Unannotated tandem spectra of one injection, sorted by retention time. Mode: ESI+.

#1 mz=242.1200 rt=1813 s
strong (>30%): 181.9148 224.1158
medium (5-30%): 98.0265 121.9464 128.0364 146.0493 159.0045 169.0604 182.9672 184.0154 196.1224 207.0219 225.1304
weak (<5%): 154.0895 164.1633 172.1293 200.0605 210.2350

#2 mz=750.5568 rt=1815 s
strong (>30%): 614.1432 626.6014 663.3973 665.3410 690.3408 691.6908 692.4258 715.4123 731.4535 732.4406 733.4707
medium (5-30%): 371.1393 390.2279 517.2996 559.3453 678.1714 702.0535 741.8021

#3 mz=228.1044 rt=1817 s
strong (>30%): 168.1118 170.1200 192.2101 210.0879 211.1811
medium (5-30%): 110.0951 147.1343 155.0611 169.1624 175.0792 182.1703 183.0367 185.9920 187.0645 193.2300 200.0749
weak (<5%): 139.0444 152.0993

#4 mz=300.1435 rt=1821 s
strong (>30%): 136.9992 139.0728 172.1334 194.0721 219.0009 239.0446 245.1134 254.1853 283.2756
medium (5-30%): 82.9983 102.0514 111.1315 128.1041 184.7876 242.1197 257.2721

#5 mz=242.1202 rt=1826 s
strong (>30%): 181.9934 224.0383 225.1517
medium (5-30%): 109.0976 156.1642 160.1060 164.1968 169.1131 170.0940 183.0540 184.1299 185.0487 196.1656 197.2273 198.0618 200.1276 213.2329 233.1408

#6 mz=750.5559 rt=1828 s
strong (>30%): 692.3865 732.4037
medium (5-30%): 533.1647 614.6068 618.4002 620.3521 626.5752 659.4579 662.5758 663.5870 665.1011 666.1100 687.1747 689.9624 690.6721 691.5198 715.6513 733.4269

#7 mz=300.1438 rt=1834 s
strong (>30%): 150.0408 212.0990 222.2352 224.2145 225.2355 245.0717 264.3283 283.2140 286.0462
medium (5-30%): 98.1143 127.9626 160.1785 168.0278 214.8832 216.2013 223.1031 241.2885 282.1544

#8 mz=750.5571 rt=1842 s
strong (>30%): 614.1951 620.3626 665.2482 676.5683 687.7057 690.6301 691.7933 692.4214 706.4404 714.4746 715.4629 732.5522 733.5756
medium (5-30%): 390.2865 576.6064 604.8990 626.3698 705.6924

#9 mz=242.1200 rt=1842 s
strong (>30%): 181.9885 224.1098 225.1689
medium (5-30%): 123.1257 128.1035 154.1666 157.1967 163.9351 169.0713 182.9543 196.0043 197.1653 199.2068 200.0668 206.2214
weak (<5%): 74.0751 112.0374 165.0180

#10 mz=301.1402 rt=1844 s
strong (>30%): 240.2180 245.1375 283.1197
medium (5-30%): 155.0924 161.1567 173.1587 182.0116 212.8088 227.1719 255.0822 257.2712 265.2638 266.1777 284.3104
weak (<5%): 95.1034 191.2195

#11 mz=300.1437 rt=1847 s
strong (>30%): 282.0092 283.0636
medium (5-30%): 114.1312 167.1826 172.1560 199.2243 208.0901 223.1734 240.1146 241.0143 242.1266 257.0139 260.0087
weak (<5%): 82.8800 170.9959 173.0224 181.0400 258.1486

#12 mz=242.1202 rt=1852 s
strong (>30%): 181.8836 224.0919
medium (5-30%): 98.1242 142.0790 169.0797 182.9872 195.0698 196.0218 197.0766 200.0344 222.9490 225.1005
weak (<5%): 113.0713 123.0273 137.0695 138.1667 184.0817 199.1811

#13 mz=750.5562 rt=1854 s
strong (>30%): 732.8450 750.5455
medium (5-30%): 236.9679 412.1530 606.4787 614.1818 663.3738 665.0466 676.2098 690.3463 691.2965 692.3093 693.3056 706.4072 713.9769 715.5846 731.8909 741.8262

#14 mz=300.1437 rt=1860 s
strong (>30%): 283.1381
medium (5-30%): 84.0873 156.0556 208.0910 212.0005 225.0388 245.1668 259.0709 265.2972 281.3028 282.0521
weak (<5%): 105.9547 109.0489 183.0313 240.1622 254.2379 264.2073

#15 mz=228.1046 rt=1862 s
strong (>30%): 168.1044 169.0863 169.9757 192.0728 210.0093 211.0471
medium (5-30%): 111.0288 126.1297 141.9841 154.1215 156.0738 156.9997 164.1080 165.1296 182.1318 186.0494 186.9693 193.2483

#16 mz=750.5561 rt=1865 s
strong (>30%): 665.1654 690.1576 692.1722 714.5752 732.3984 733.5679
medium (5-30%): 383.3444 472.3386 614.2463 620.3586 626.6197 634.4641 636.1876 662.4325 676.4626 704.1741 706.2505 715.5397

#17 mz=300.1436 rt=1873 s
strong (>30%): 241.1256 282.9709
medium (5-30%): 138.8832 152.1956 167.9366 197.0582 209.1582 215.2595 226.2639 226.9662 240.0298 242.2606 258.1919 258.9528 264.1250 265.1960 273.2659 283.7266

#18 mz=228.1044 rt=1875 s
strong (>30%): 168.0911 192.1199 210.1973 211.1942
medium (5-30%): 128.0278 140.0685 150.1084 169.1024 170.0345 175.0864 182.1524 184.1286 186.0423 187.0563 193.1277 226.1987
weak (<5%): 126.1472 172.1728

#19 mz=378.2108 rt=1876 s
strong (>30%): 360.2514
medium (5-30%): 99.0596 111.0899 113.0850 115.0971 122.9882 141.1841 164.0263 197.0909 248.1377 293.0958 318.1516 319.2196 332.1891 337.2783 342.3180 359.3672 361.1986

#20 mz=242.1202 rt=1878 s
strong (>30%): 182.0067 224.2360 225.1875
medium (5-30%): 98.0960 168.1550 169.0477 181.1721 183.1229 185.0610 196.0250 197.1203 199.9954 205.1711 206.1051 207.0930 223.2759 233.1111 242.1195

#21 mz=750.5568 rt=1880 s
strong (>30%): 690.3497 692.4365 732.3747 733.4271
medium (5-30%): 560.5352 562.3087 605.5472 607.0583 614.0129 620.3842 663.4560 665.1643 676.5195 687.5466 691.7522 693.2383 714.6740 715.5947

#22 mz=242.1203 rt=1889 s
strong (>30%): 182.0177 224.1602 225.1761
medium (5-30%): 98.1325 99.1251 109.1299 123.1554 142.1184 169.1215 181.1414 183.0235 184.1457 185.1288 194.1298 196.0535 200.1958 206.1478 223.1679

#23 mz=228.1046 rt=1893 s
strong (>30%): 168.0169 169.9624 182.1615 192.0555 210.1123 211.1893
medium (5-30%): 96.0225 109.0824 116.0644 140.0178 142.0546 142.8942 169.0261 170.8904 175.1110 186.0368 187.0158 222.2372

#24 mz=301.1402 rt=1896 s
strong (>30%): 240.2790 245.1372 283.1303
medium (5-30%): 108.0119 111.0893 153.0047 171.0244 179.9370 181.0912 190.1385 196.9494 199.1919 201.2408 205.9714 213.1644 214.9900 265.0040 284.1101

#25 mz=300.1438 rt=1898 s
strong (>30%): 264.0929 282.3117
medium (5-30%): 82.9946 120.9346 122.9380 156.1861 157.1588 169.0091 180.8991 185.9893 206.0446 236.8431 239.1731 240.9452 257.2350 265.3009 268.2986 283.0452

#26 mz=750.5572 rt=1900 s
strong (>30%): 448.1734 614.1005 663.4073 665.3178 690.4808 691.7029 692.3791 713.2375 715.4407 731.9487 732.7033 733.4636
medium (5-30%): 415.0281 554.3649 615.0243 630.5262 664.7077 687.4454

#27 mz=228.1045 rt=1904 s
strong (>30%): 168.0376 170.0532 192.1047 210.1200 211.1604
medium (5-30%): 115.8653 123.1184 127.0208 128.0598 139.0876 149.9907 168.9895 175.0984 182.1996 186.0365 186.9901 193.2269 200.1559

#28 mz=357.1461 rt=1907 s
strong (>30%): 137.0001 196.9599 209.0565 225.0717 283.0505 339.1832
medium (5-30%): 113.0150 123.0853 181.1201 206.8786 241.1256 265.2180 269.0977 271.0211 297.0719 298.9914 311.2919 338.3429

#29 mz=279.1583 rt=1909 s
strong (>30%): 149.0232
weak (<5%): 279.1548

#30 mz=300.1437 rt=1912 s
strong (>30%): 282.2048 283.2326
medium (5-30%): 150.0342 166.0354 181.1533 183.0478 198.8093 200.9622 212.2585 223.0869 226.7845 241.1595 243.0084 258.1597 265.2731
weak (<5%): 137.0178 211.1650 245.2557

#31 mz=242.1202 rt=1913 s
strong (>30%): 169.0806 182.0089 223.9608
medium (5-30%): 98.1237 139.1185 155.1392 168.1218 170.0714 180.0537 183.0338 184.0936 196.1565 198.0992 199.2433 200.1788 206.1536 206.9359 225.1183

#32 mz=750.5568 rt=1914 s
strong (>30%): 614.1777 615.1878 662.8008 663.5351 665.1877 690.3854 692.4000 704.3846 732.4326 733.3177
medium (5-30%): 601.2829 634.2023 636.3151 693.1521 714.3031 715.7886 731.4480 741.6679

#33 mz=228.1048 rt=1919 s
strong (>30%): 167.9862 169.1837 170.1765 187.0195 192.1584 210.1201 211.2228
medium (5-30%): 112.1489 126.0912 153.0258 170.9584 174.9484 182.1519 183.1781 184.1064 186.1163 193.1790 200.2086

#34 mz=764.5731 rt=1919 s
strong (>30%): 102.1274 746.5371
medium (5-30%): 133.8896 162.9988 210.9762 232.1523 319.8346 337.9781 338.9536 340.8269 347.3052 384.4668 400.3141 654.9109 724.8503 746.7900 748.2122

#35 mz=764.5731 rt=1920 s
strong (>30%): 679.1791 706.3377 746.4369 747.6061
medium (5-30%): 343.1958 508.4015 618.4808 628.7765 632.5578 646.3988 674.1036 689.0327 703.6570 704.5395 705.3086 707.2695 729.4412 748.4777

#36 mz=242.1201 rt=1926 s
strong (>30%): 181.9841 224.0643 225.1113
medium (5-30%): 98.0792 106.0366 123.1490 139.0804 169.0068 183.0400 184.1209 196.1170 197.1102 199.1194 200.0513 203.9990 205.1543 214.2493 222.9570

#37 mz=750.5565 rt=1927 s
strong (>30%): 614.2344 665.3855 690.4623 692.3631 732.4877
medium (5-30%): 561.2924 576.5568 615.0947 619.7153 626.6104 662.5092 663.4020 676.5163 689.5559 693.3329 706.5117 720.5514 733.6250

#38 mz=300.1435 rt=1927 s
strong (>30%): 282.3315 283.2472
medium (5-30%): 79.0851 105.1024 113.0638 114.1151 128.0381 137.1783 182.0461 184.1256 210.1043 225.1093 245.1888 254.2241 262.2712

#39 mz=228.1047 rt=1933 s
strong (>30%): 168.0522 169.1222 170.1160 186.2085 192.0789 193.1059 210.1615 211.2519
medium (5-30%): 85.0369 140.0492 151.1843 167.1833 175.1870 181.1472 182.1219 187.0434 194.1759 200.0688

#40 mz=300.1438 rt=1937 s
strong (>30%): 282.2835 283.3001
medium (5-30%): 111.0064 114.1120 152.0741 188.9059 196.8893 212.1646 215.8612 240.2234 242.2441 280.9767
weak (<5%): 109.9573 135.1415 163.0404 164.1072 265.3006 272.2934

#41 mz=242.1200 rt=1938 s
strong (>30%): 181.9483 224.1713 225.1282
medium (5-30%): 98.1190 114.0534 123.0302 165.0616 166.0593 167.9925 169.1369 181.0750 183.0622 183.9864 196.1179 200.0175 206.1399 210.1617 223.0885

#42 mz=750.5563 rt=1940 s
strong (>30%): 663.5189 665.0685 690.2919 692.3349 731.8393 732.6176 733.6232
medium (5-30%): 254.2088 410.2701 562.0691 576.6672 614.0961 615.0135 618.3765 707.6094 714.0164 716.5453 741.6010

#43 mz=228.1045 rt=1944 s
strong (>30%): 168.9989 170.1005 210.1109 211.1601
medium (5-30%): 84.0235 123.0413 128.0840 155.1023 167.9921 171.1266 175.1752 182.1394 186.0896 187.0142 193.2373 200.1692 211.9967
weak (<5%): 152.0473

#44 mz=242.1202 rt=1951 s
strong (>30%): 181.9638 200.0522 224.0891
medium (5-30%): 98.0475 124.8571 139.1567 147.0298 155.1454 165.0971 169.0320 179.0909 183.0721 184.0020 196.2341 198.2311 206.2394 214.1739 225.1373

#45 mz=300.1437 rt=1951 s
strong (>30%): 109.0055 181.0558 240.0406 245.0415 282.1903 283.1430
medium (5-30%): 97.0314 110.1300 137.1062 141.1250 158.1216 186.9757 189.0190 226.0817 228.0827 241.0021 258.1133 271.9624

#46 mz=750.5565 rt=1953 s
strong (>30%): 665.3677 690.4040 692.3787 714.4246 715.5892 732.4459 733.4948
medium (5-30%): 416.0629 495.2127 561.2387 607.4547 614.1937 614.9778 620.3980 632.4985 663.4600 691.4045 720.9451

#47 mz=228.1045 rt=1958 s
strong (>30%): 168.0650 170.0574 192.1400 210.0555 211.1615
medium (5-30%): 99.0521 107.9617 113.0818 123.1090 136.1073 142.1054 142.8717 169.0396 182.1836 186.1645 187.0262 193.2222
weak (<5%): 140.0903

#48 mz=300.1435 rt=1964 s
strong (>30%): 114.0908 195.0029 265.2454 282.1849 283.1253 300.1472
medium (5-30%): 93.9160 110.0979 115.0885 125.0053 143.9675 168.0871 230.1070 240.2467 241.0953 242.1031 264.1566
weak (<5%): 197.0893

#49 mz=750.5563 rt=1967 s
strong (>30%): 665.3541 690.4175 692.3933 715.6097 732.5187 733.5436
medium (5-30%): 578.4266 614.0251 615.0769 620.3824 663.4590 664.7023 676.3140 687.3032 691.2881 696.0688 714.9553 731.7312

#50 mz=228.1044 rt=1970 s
strong (>30%): 168.1112 170.0998 187.0348 192.1377 210.0740 211.1402
medium (5-30%): 110.1492 144.0610 145.8563 151.9852 155.1219 158.0985 182.1794 184.0564 186.0763 193.1954 193.8971 225.8011

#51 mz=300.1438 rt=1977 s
strong (>30%): 178.8748 221.1483 240.1989 241.0101 245.1156 282.2933 283.1518
medium (5-30%): 97.9773 125.0204 154.1079 165.9797 219.0878 254.1963 265.2912

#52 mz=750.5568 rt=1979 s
strong (>30%): 665.0419 690.3118 691.2833 692.3044 732.3506 733.5082
medium (5-30%): 576.3958 613.6439 614.5318 626.5366 662.5479 663.4971 666.0430 688.7571 704.4508 714.2764 715.4586 727.1981

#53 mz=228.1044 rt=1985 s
strong (>30%): 168.0937 193.0669 210.2361 211.0904
medium (5-30%): 88.1006 99.1106 114.1555 138.0393 140.1745 169.0588 170.0819 172.0334 175.1248 182.1664 187.1519
weak (<5%): 183.8180 188.2279 194.1518

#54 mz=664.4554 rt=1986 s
strong (>30%): 608.3803
medium (5-30%): 552.2999 607.4962 629.5185 646.5229 647.4759
weak (<5%): 551.2441

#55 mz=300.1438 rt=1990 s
strong (>30%): 241.1645 257.9257 282.2130 283.1553
medium (5-30%): 83.1025 98.0471 112.0129 151.1082 171.0103 179.1649 227.1862 240.1705 245.1158 253.9360 255.9933 264.1372 268.0531 271.9373

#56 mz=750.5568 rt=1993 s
strong (>30%): 663.4082 665.1623 690.3747 692.4316 732.5374
medium (5-30%): 369.1502 475.4407 607.5734 613.9904 614.9588 620.4107 626.4976 686.8162 687.9470 691.6536 719.8199 723.7908 733.4802

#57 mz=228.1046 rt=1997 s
strong (>30%): 168.0429 170.1060 182.1099 192.1313 210.1692
medium (5-30%): 125.0265 133.8549 140.0941 141.0359 166.0348 169.1465 171.1201 175.2016 186.1696 187.0292 194.0103 200.2137 211.0258

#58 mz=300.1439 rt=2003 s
strong (>30%): 254.2831 282.2221 283.1378
medium (5-30%): 88.0405 129.0867 131.0107 136.0320 137.1295 154.1388 165.1673 212.1016 215.9814 225.9532 239.2887 240.2301 241.2253 245.0927 264.1152

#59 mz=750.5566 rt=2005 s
strong (>30%): 614.1277 615.1284 626.7075 663.5361 665.4480 676.5984 687.5168 690.4890 691.3461 692.4210 732.5584 733.4364
medium (5-30%): 343.1768 390.1846 607.2498 618.3729 686.7972 718.5586

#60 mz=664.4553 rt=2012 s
strong (>30%): 608.2972
medium (5-30%): 551.2567 552.2173 607.4788 629.3844 646.4363 647.4039

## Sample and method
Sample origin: Homo sapiens
MS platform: LTQ Velos ETD
Study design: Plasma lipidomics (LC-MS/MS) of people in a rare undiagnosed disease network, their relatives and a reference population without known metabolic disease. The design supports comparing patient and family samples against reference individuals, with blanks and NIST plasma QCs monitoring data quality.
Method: LC-MS/MS lipidomics positive mode
Material: blood plasma
Clinical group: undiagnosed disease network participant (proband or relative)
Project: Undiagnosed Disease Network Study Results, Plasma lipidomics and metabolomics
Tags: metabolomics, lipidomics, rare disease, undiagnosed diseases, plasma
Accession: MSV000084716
